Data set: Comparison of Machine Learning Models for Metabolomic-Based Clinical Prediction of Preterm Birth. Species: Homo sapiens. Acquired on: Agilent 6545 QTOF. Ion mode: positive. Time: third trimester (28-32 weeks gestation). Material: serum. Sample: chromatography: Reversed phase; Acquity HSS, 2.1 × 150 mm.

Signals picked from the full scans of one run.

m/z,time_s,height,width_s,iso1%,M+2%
205.044,168,2.8e3,5,-,-
195.063,168,1.2e3,5,-,-
319.098,168,5.3e2,5,-,-
139.006,169,5.2e2,5,-,-
97.065,169,6.4e2,6,-,-
120.531,169,1.1e3,5,-,-
164.068,169,9.4e2,7,-,-
219.112,170,6.3e2,4,-,-
269.148,170,8.0e2,7,-,-
207.023,170,5.5e2,4,-,-
239.088,170,1.7e3,6,-,-
334.172,170,1.2e3,5,-,-
240.122,170,8.2e2,13,-,-
224.126,171,7.7e2,6,-,-
307.161,171,6.9e2,5,-,-
185.042,171,2.8e3,5,-,-
321.141,171,1.9e3,5,-,-
299.159,171,7.8e2,5,-,-
216.123,171,2.9e3,4,-,-
320.157,171,1.7e3,5,-,-
230.067,171,7.7e2,6,-,-
147.053,172,3.0e3,6,-,-
123.091,173,8.9e2,30,-,-
218.175,173,5.8e2,4,-,-
207.087,173,3.5e3,4,15,-
245.099,173,2.4e3,6,-,-
197.078,173,1.7e3,4,-,-
182.079,174,9.3e2,7,-,-
130.159,174,3.9e3,28,-,-
171.062,174,3.0e3,4,-,-
167.068,174,2.0e3,4,-,-
248.148,174,6.7e2,6,-,-
211.093,174,3.5e3,4,-,-
201.073,174,1.2e3,5,-,-
84.960,175,1.9e3,183,-,-
212.127,175,1.4e3,4,-,-
200.071,175,5.8e2,3,-,-
212.091,175,7.4e2,5,-,-
191.092,175,1.1e3,4,-,-
302.146,175,7.8e2,4,-,-
130.065,175,5.8e2,10,-,-
228.084,175,5.8e2,4,-,-
170.079,176,5.7e2,8,-,-
211.057,176,5.5e2,5,-,-
102.091,176,5.7e2,7,-,-
255.083,176,7.9e2,13,-,-
259.075,176,6.2e2,5,-,-
222.078,176,6.1e2,5,-,-
184.169,177,1.3e3,4,-,-
107.541,178,8.4e2,4,-,-
172.133,178,1.3e3,4,-,-
296.064,178,7.9e2,4,-,-
87.028,178,6.4e2,5,-,-
164.068,178,1.4e3,6,-,-
233.076,178,8.4e2,4,-,-
212.148,178,8.2e2,4,-,-
117.540,178,7.4e2,3,-,-
219.053,179,2.0e3,4,-,-
379.710,179,1.4e3,4,47,-
116.071,179,1.1e3,6,-,-
264.612,179,7.5e2,3,-,-
149.068,179,5.4e2,5,-,-
155.068,180,8.3e2,10,-,-
181.047,180,2.1e3,5,-,-
138.053,180,1.8e3,5,-,-
188.031,180,1.4e3,5,-,-
220.115,180,8.4e2,5,-,-
273.093,181,6.4e2,8,-,-
231.083,181,3.5e3,4,-,-
180.063,181,1.6e3,9,-,-
242.099,181,1.0e3,5,-,-
228.120,181,1.0e3,4,-,-
189.055,181,6.2e2,3,-,-
437.310,181,9.1e2,4,-,-
247.012,181,7.9e2,3,-,-
147.030,182,1.6e3,27,-,-
122.096,182,5.2e2,21,-,-
245.099,182,2.3e3,5,-,-
207.023,182,2.0e3,4,-,-
101.007,182,1.1e3,4,-,-
249.064,182,9.4e2,4,-,-
111.043,182,6.0e2,4,-,-
251.088,182,5.2e2,5,-,-
121.520,182,1.8e3,4,-,-
214.143,182,9.0e2,4,-,-
178.123,182,6.2e2,22,-,-
223.106,182,5.7e2,2,-,-
289.124,183,5.6e2,5,-,-
203.088,183,5.5e2,18,-,-
173.078,183,2.3e3,4,-,-
232.154,183,1.8e3,5,-,-
218.138,183,1.7e3,4,-,-
211.143,183,1.0e3,5,-,-
226.105,184,3.1e3,5,11,-
277.117,184,5.7e2,5,-,-
110.060,184,6.0e2,5,-,-
248.148,184,1.2e3,4,-,-
192.063,185,1.8e3,5,-,-
238.106,185,1.7e3,4,-,-
167.068,185,1.5e3,5,-,-
